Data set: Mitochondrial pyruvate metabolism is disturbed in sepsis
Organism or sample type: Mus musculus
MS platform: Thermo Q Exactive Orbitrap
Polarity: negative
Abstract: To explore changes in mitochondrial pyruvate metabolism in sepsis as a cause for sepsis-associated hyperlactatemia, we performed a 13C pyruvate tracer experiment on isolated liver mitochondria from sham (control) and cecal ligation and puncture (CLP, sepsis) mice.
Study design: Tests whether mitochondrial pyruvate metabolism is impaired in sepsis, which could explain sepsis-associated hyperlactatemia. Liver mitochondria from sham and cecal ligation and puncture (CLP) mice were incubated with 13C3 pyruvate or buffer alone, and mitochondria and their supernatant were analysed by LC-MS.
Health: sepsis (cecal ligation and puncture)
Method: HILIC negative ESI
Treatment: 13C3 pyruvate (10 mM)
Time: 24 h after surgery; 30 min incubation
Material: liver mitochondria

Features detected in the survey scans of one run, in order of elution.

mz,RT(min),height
93.972,5.28,6.5e5
210.071,5.29,1.9e6
101.024,5.30,2.3e6
208.072,5.30,2.2e6
113.024,5.30,2.0e6
122.025,5.30,1.3e6
121.029,5.30,1.3e6
103.040,5.30,1.2e6
90.019,5.30,1.2e6
533.077,5.30,8.0e5
161.045,5.31,3.5e6
208.034,5.34,7.5e5
75.009,5.36,1.3e6
234.975,5.37,8.1e6
384.024,5.37,3.7e6
121.029,5.37,1.2e6
417.122,5.38,5.3e5
366.052,5.38,5.1e5
115.921,5.39,1.3e6
90.019,5.39,1.2e6
618.345,5.39,7.8e5
235.973,5.40,7.9e6
161.045,5.40,3.9e6
156.103,5.40,3.5e6
113.024,5.40,2.1e6
156.012,5.40,1.9e6
122.025,5.40,1.3e6
93.972,5.40,6.5e5
101.024,5.42,2.2e6
119.035,5.42,1.9e6
89.024,5.42,1.1e6
357.999,5.44,9.3e5
417.121,5.44,5.9e5
164.071,5.45,1.3e6
90.019,5.46,1.1e6
307.988,5.47,1.5e7
235.973,5.47,7.1e6
439.117,5.47,5.3e6
386.020,5.48,1.6e6
562.283,5.48,6.2e5
307.988,5.50,1.4e7
93.972,5.51,5.7e5
94.030,5.52,1.6e6
208.096,5.52,8.6e5
207.986,5.53,7.1e5
208.096,5.53,6.2e5
161.045,5.54,4.0e6
119.035,5.54,2.0e6
208.076,5.54,5.8e5
208.143,5.56,6.3e5
113.024,5.57,2.0e6
307.988,5.58,1.4e7
115.920,5.58,1.1e6
208.075,5.58,7.5e5
417.120,5.58,5.5e5
113.024,5.61,1.9e6
235.973,5.62,7.7e6
79.957,5.63,7.9e6
578.278,5.63,2.5e6
208.076,5.63,7.0e5
161.045,5.66,3.7e6
113.024,5.67,2.0e6
503.227,5.67,5.2e5
234.975,5.68,9.5e6
79.957,5.69,6.4e6
290.066,5.70,5.7e6
236.970,5.70,3.8e6
156.012,5.70,2.0e6
304.051,5.70,7.1e5
276.051,5.74,1.1e6
141.017,5.75,1.1e7
116.928,5.76,9.8e6
113.024,5.80,1.8e6
234.975,5.81,1.2e7
141.017,5.83,1.3e7
116.928,5.83,1.2e7
234.975,5.84,1.2e7
164.071,5.86,4.3e6
115.921,5.86,3.1e6
113.024,5.86,2.1e6
161.045,5.90,3.8e6
234.975,5.91,1.2e7
115.921,5.96,3.0e6
164.071,6.00,5.2e6
194.905,6.00,6.2e5
116.928,6.06,1.4e7
87.045,6.06,3.3e6
141.017,6.07,1.5e7
114.056,6.10,2.9e6
141.017,6.13,1.4e7
214.070,6.13,8.6e5
187.108,6.19,2.8e6
219.080,6.19,5.2e5
201.124,6.20,1.1e7
231.134,6.20,6.2e6
156.103,6.20,4.7e6
281.113,6.20,1.2e6
217.119,6.23,2.6e6
258.145,6.23,8.6e5
141.017,6.26,1.3e7
141.017,6.28,1.4e7
158.118,6.31,7.2e6
275.084,6.33,1.1e6
193.082,6.36,1.4e7
310.019,6.38,8.6e5
149.038,6.38,7.1e5
116.928,6.42,1.3e7
220.959,6.43,1.4e6
101.024,6.47,3.3e6
113.024,6.47,2.1e6
213.124,6.47,5.5e5
115.921,6.48,3.2e6
236.970,6.50,1.1e7
174.954,6.50,8.7e5
203.067,6.50,5.0e5
222.955,6.52,5.6e5
116.928,6.55,1.5e7
115.921,6.55,3.2e6
160.061,6.55,7.6e5
212.074,6.56,1.0e7
244.129,6.57,1.4e6
215.139,6.64,3.4e6
221.957,6.64,2.4e6
177.968,6.64,1.8e6
217.082,6.64,1.5e6
148.052,6.66,2.7e6
179.073,6.69,5.5e5
274.028,6.69,5.2e5
157.091,6.70,1.2e7
151.062,6.70,3.2e6
156.085,6.70,1.6e6
112.098,6.70,8.1e5
149.056,6.71,2.0e6
150.059,6.72,2.4e6
102.056,6.72,1.9e6
262.983,6.72,1.4e6
128.035,6.73,3.1e6
168.028,6.73,1.4e6
261.985,6.73,8.9e5
228.048,6.73,7.6e5
383.112,6.81,6.2e5
371.192,6.83,1.1e6
333.057,6.84,9.6e6
132.030,6.91,4.5e6
156.103,6.91,3.8e6
132.066,6.91,5.8e5
113.024,6.93,1.9e6
113.024,6.99,1.9e6
171.041,6.99,9.8e5
87.045,7.00,3.2e6
248.968,7.02,6.1e5
241.011,7.04,8.5e5
154.012,7.04,5.9e5
98.061,7.04,5.5e5
260.088,7.05,1.5e6
184.895,7.12,7.9e5
115.921,7.15,4.5e6
113.024,7.15,2.1e6
115.921,7.21,4.4e6
193.035,7.25,2.9e6
193.082,7.26,5.0e6
303.959,7.29,1.4e6
353.941,7.29,6.9e5
271.939,7.30,4.8e6
316.120,7.33,6.7e5
115.921,7.36,4.9e6
140.986,7.38,6.6e5
280.175,7.41,6.1e5
115.921,7.43,4.8e6
302.961,7.44,9.1e5
221.092,7.44,5.3e5
411.934,7.46,5.3e5
251.103,7.51,2.2e6
202.987,7.53,6.8e5
115.921,7.55,5.3e6
155.002,7.56,9.2e6
208.950,7.56,4.9e6
140.108,7.56,2.6e6
279.134,7.62,6.4e5
322.185,7.64,1.5e6
115.921,7.65,5.8e6
262.165,7.66,1.0e6
155.002,7.67,9.9e6
127.001,7.67,3.8e6
115.921,7.70,5.5e6
292.129,7.74,3.4e6
195.050,7.74,2.1e6
247.111,7.75,3.1e6
75.009,7.79,2.9e6
115.921,7.81,5.9e6
155.002,7.85,1.0e7
103.040,7.85,7.7e6
286.176,7.87,5.3e5
324.092,7.88,6.3e5
115.921,7.91,6.4e6
233.096,7.96,6.9e5
212.074,7.97,6.4e6
135.030,7.98,7.2e5
372.187,8.00,1.4e6
115.921,8.02,7.8e6
300.125,8.02,2.8e6
318.227,8.08,9.6e5
130.087,8.09,6.0e5
115.921,8.10,8.5e6
224.059,8.12,1.3e6
445.052,8.12,6.0e5
206.049,8.13,9.8e5
134.047,8.21,1.4e7
235.108,8.21,6.6e6
115.921,8.27,9.9e6
305.021,8.27,7.0e5
302.064,8.28,7.4e6
401.128,8.28,3.5e6
382.028,8.28,2.0e6
341.107,8.28,1.8e6
383.026,8.28,1.5e6
443.048,8.28,1.1e6
442.050,8.28,1.1e6
343.089,8.28,9.8e5
342.103,8.28,8.4e5
408.112,8.28,7.0e5
218.006,8.28,5.1e5
266.088,8.29,8.7e6
312.093,8.29,3.6e6
370.135,8.29,2.1e6
354.103,8.29,2.0e6
329.083,8.29,1.7e6
356.002,8.29,1.1e6
327.106,8.29,9.6e5
364.064,8.29,6.3e5
283.027,8.29,6.2e5
356.119,8.29,6.1e5
355.004,8.29,4.9e5
221.092,8.30,3.8e6
357.113,8.30,6.3e5
135.044,8.30,5.2e5
240.870,8.35,8.1e5
240.121,8.35,5.5e5
201.025,8.36,3.2e6
159.122,8.36,5.4e5
172.022,8.36,4.8e5
155.002,8.37,1.2e7
115.921,8.37,1.1e7
117.929,8.38,4.1e6
251.103,8.38,1.2e6
299.004,8.38,1.1e6
156.895,8.38,4.9e5
292.129,8.40,8.7e5
175.024,8.43,7.6e5
221.955,8.43,6.7e5
254.014,8.43,5.7e5
237.870,8.43,5.2e5
115.921,8.44,1.1e7
317.975,8.44,7.6e6
142.020,8.44,1.7e6
172.958,8.44,1.3e6
398.980,8.44,1.0e6
143.991,8.44,8.7e5
142.998,8.44,6.6e5
238.869,8.44,5.4e5
217.002,8.45,7.7e6
237.974,8.45,1.1e6
226.996,8.45,1.0e6
172.134,8.46,8.3e5
173.009,8.46,5.8e5
99.009,8.47,2.3e6
118.030,8.47,7.8e5
318.978,8.48,6.0e5
245.042,8.50,7.1e6
335.076,8.50,6.7e5
316.977,8.52,5.0e6
318.972,8.52,1.9e6
399.978,8.52,1.1e6
293.931,8.53,7.4e5
270.941,8.54,8.3e5
263.967,8.54,4.9e5
96.970,8.55,1.5e7
219.978,8.55,1.0e6
155.002,8.56,1.3e7
208.950,8.56,5.5e6
117.929,8.56,4.3e6
185.043,8.56,3.3e6
94.981,8.56,2.9e6
223.019,8.56,2.4e6
169.012,8.56,1.5e6
118.927,8.56,1.2e6
203.023,8.56,5.1e5
113.024,8.57,2.4e6
114.934,8.57,1.9e6
85.029,8.57,1.2e6
158.939,8.57,6.0e5
147.030,8.59,7.5e5
156.998,8.59,4.9e5
231.098,8.60,3.4e6
238.968,8.60,2.4e6
157.012,8.60,9.5e5
290.952,8.60,9.1e5
191.947,8.60,8.7e5
237.949,8.60,7.8e5
207.952,8.60,6.9e5
156.001,8.60,6.6e5
483.132,8.60,5.8e5
265.118,8.63,1.9e6
235.978,8.63,2.9e6
240.968,8.63,6.6e5
262.969,8.63,6.4e5
220.976,8.63,5.0e5
182.076,8.64,3.7e6
174.113,8.64,1.6e6
218.980,8.64,1.4e6
308.097,8.64,1.1e6
190.949,8.64,8.7e5
237.971,8.64,7.6e5
164.066,8.64,6.7e5
236.976,8.66,1.8e6
560.140,8.66,1.5e6
582.122,8.66,6.5e5
279.565,8.67,1.0e6
175.962,8.67,6.8e5
78.959,8.68,7.5e6
153.056,8.68,1.3e6
89.926,8.68,6.0e5
396.113,8.69,1.5e6
115.921,8.70,1.1e7
178.972,8.71,8.6e6
388.084,8.71,1.1e6
220.082,8.71,5.2e5
342.057,8.72,1.8e6
369.077,8.72,1.0e6
194.967,8.72,5.3e5
404.058,8.73,3.1e6
134.895,8.73,1.1e6
161.913,8.73,1.1e6
181.947,8.73,5.5e5
376.134,8.74,1.5e6
254.958,8.74,1.1e6
213.908,8.75,1.0e7
212.910,8.75,7.0e6
176.936,8.75,3.3e6
174.947,8.75,3.2e6
295.910,8.75,2.5e6
311.883,8.75,2.0e6
273.928,8.75,1.2e6
222.998,8.75,1.1e6
355.930,8.75,1.1e6
206.967,8.75,9.3e5
314.904,8.75,8.4e5
310.886,8.75,7.8e5
198.917,8.75,7.5e5
168.920,8.75,6.8e5
201.017,8.75,6.0e5
333.865,8.75,5.8e5
238.980,8.75,5.2e5
187.882,8.75,5.1e5
296.162,8.75,4.9e5
78.959,8.76,1.3e7
178.972,8.76,9.4e6
194.946,8.76,5.8e6
216.928,8.76,4.2e6
186.884,8.76,2.5e6
207.050,8.76,2.4e6
280.167,8.76,1.9e6
294.912,8.76,1.6e6
185.887,8.76,1.5e6
260.975,8.76,1.1e6
439.084,8.76,1.0e6
98.974,8.76,7.3e5
196.894,8.76,5.8e5
296.907,8.76,5.8e5
209.066,8.77,7.9e5
298.175,8.77,6.3e5
261.028,8.77,5.4e5
175.063,8.80,1.3e6
191.019,8.80,1.1e6
156.991,8.81,9.1e5
173.056,8.81,5.7e5
152.996,8.82,5.3e6
164.957,8.82,4.8e5
318.226,8.83,4.6e6
124.991,8.83,4.4e6
146.046,8.83,2.1e6
304.211,8.83,1.1e6
148.052,8.84,6.5e5
294.182,8.85,1.0e6
332.138,8.85,5.4e5
270.138,8.86,7.4e5
134.943,8.86,5.7e5
72.943,8.86,4.8e5
134.895,8.87,1.6e6
132.946,8.87,1.6e6
187.884,8.87,1.4e6
189.881,8.87,9.1e5
212.926,8.87,6.7e5
70.946,8.87,5.9e5
127.873,8.87,5.5e5
272.136,8.87,5.0e5
92.034,8.88,1.2e7
211.929,8.88,4.7e6
210.931,8.88,2.8e6
189.863,8.88,1.4e6
